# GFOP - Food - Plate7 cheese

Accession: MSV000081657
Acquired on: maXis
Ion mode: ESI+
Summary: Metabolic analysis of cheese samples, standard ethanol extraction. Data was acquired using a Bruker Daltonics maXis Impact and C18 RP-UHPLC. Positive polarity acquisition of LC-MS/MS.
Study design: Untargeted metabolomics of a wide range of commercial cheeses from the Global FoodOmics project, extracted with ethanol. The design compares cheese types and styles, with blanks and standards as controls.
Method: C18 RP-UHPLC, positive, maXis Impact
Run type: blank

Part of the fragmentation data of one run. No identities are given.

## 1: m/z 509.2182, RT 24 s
<pre>
379.158  7
397.164  16
398.169  8
479.200  5
481.222  5
509.218  100
</pre>

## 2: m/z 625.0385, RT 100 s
<pre>
393.970  2
475.993  2
477.990  4
540.006  11
558.016  4
622.029  100
623.032  18
</pre>

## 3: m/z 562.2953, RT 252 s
<pre>
70.067  15
120.079  19
209.092  15
217.133  12
226.155  24
227.155  8
245.125  9
263.139  100
326.175  13
373.228  10
374.222  8
389.224  12
536.286  19
537.283  8
</pre>

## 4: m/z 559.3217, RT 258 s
<pre>
72.083  22
86.097  40
185.164  100
200.139  15
213.159  37
216.099  13
228.132  17
244.094  46
253.164  19
322.185  33
358.139  29
435.272  28
471.220  12
548.352  18
</pre>

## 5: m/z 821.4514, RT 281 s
<pre>
70.067  10
115.086  12
143.115  14
226.118  42
355.162  45
356.168  12
454.229  16
653.858  11
727.897  17
736.399  100
736.903  77
737.402  42
737.902  12
821.445  17
</pre>

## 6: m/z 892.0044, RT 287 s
<pre>
136.076  64
169.137  19
181.097  24
183.149  15
197.129  26
211.145  20
258.108  18
280.167  14
292.130  100
342.239  42
421.171  55
681.418  23
681.920  19
892.002  64
</pre>

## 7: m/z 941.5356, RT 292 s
<pre>
136.076  49
181.097  27
231.170  19
292.129  93
421.172  75
422.176  16
441.307  29
617.295  17
730.377  21
730.953  24
731.454  17
825.953  19
826.455  19
941.537  100
</pre>

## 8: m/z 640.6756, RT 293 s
<pre>
86.097  5
136.075  100
137.076  13
147.043  11
169.132  8
181.097  31
197.131  10
258.076  7
264.130  5
275.104  6
292.131  30
293.128  6
421.173  9
602.022  7
</pre>

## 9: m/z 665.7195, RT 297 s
<pre>
86.098  12
101.070  4
136.076  7
183.148  4
211.144  4
231.169  5
249.159  8
277.158  3
405.214  4
534.259  3
539.997  4
558.016  4
622.029  100
623.032  13
</pre>

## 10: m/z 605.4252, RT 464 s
<pre>
605.313  2
605.423  100
</pre>

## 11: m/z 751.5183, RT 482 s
<pre>
751.517  100
</pre>

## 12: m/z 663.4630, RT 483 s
<pre>
622.030  15
663.467  100
</pre>

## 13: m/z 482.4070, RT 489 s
<pre>
89.058  71
133.087  100
283.170  45
</pre>

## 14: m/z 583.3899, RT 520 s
<pre>
583.393  100
</pre>

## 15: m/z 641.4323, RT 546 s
<pre>
640.408  4
641.436  100
</pre>

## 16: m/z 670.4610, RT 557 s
<pre>
622.023  5
667.403  6
670.457  100
</pre>

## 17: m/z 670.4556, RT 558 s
<pre>
117.093  5
175.135  4
622.028  4
667.399  4
670.455  100
</pre>

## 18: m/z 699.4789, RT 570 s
<pre>
699.479  100
</pre>

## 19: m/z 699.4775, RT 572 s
<pre>
563.381  4
699.478  100
</pre>

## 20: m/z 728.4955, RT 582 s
<pre>
389.257  4
728.498  100
</pre>

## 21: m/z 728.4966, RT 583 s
<pre>
505.340  3
728.501  100
</pre>

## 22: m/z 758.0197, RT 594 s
<pre>
679.429  3
755.457  6
756.518  6
758.019  100
</pre>

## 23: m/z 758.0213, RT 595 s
<pre>
117.091  3
184.074  5
447.291  2
755.474  5
756.466  3
756.513  5
758.020  100
</pre>

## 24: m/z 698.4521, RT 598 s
<pre>
87.046  5
675.447  6
675.960  4
698.452  100
</pre>

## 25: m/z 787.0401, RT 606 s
<pre>
117.089  2
184.072  5
215.147  2
389.248  2
390.253  2
563.366  2
679.467  2
785.536  5
787.041  100
</pre>

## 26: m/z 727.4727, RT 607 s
<pre>
417.251  6
704.465  6
704.973  4
727.472  100
</pre>

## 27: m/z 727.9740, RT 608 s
<pre>
704.477  18
704.968  5
727.974  100
</pre>

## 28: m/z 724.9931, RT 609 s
<pre>
533.331  86
591.376  100
</pre>

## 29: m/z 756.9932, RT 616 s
<pre>
87.044  4
475.286  4
707.447  3
733.495  5
733.986  4
755.453  11
756.995  100
</pre>

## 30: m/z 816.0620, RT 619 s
<pre>
157.123  2
184.070  2
284.813  2
331.210  3
389.250  3
447.290  2
505.327  3
563.376  3
564.376  2
621.429  3
814.548  10
816.062  100
</pre>
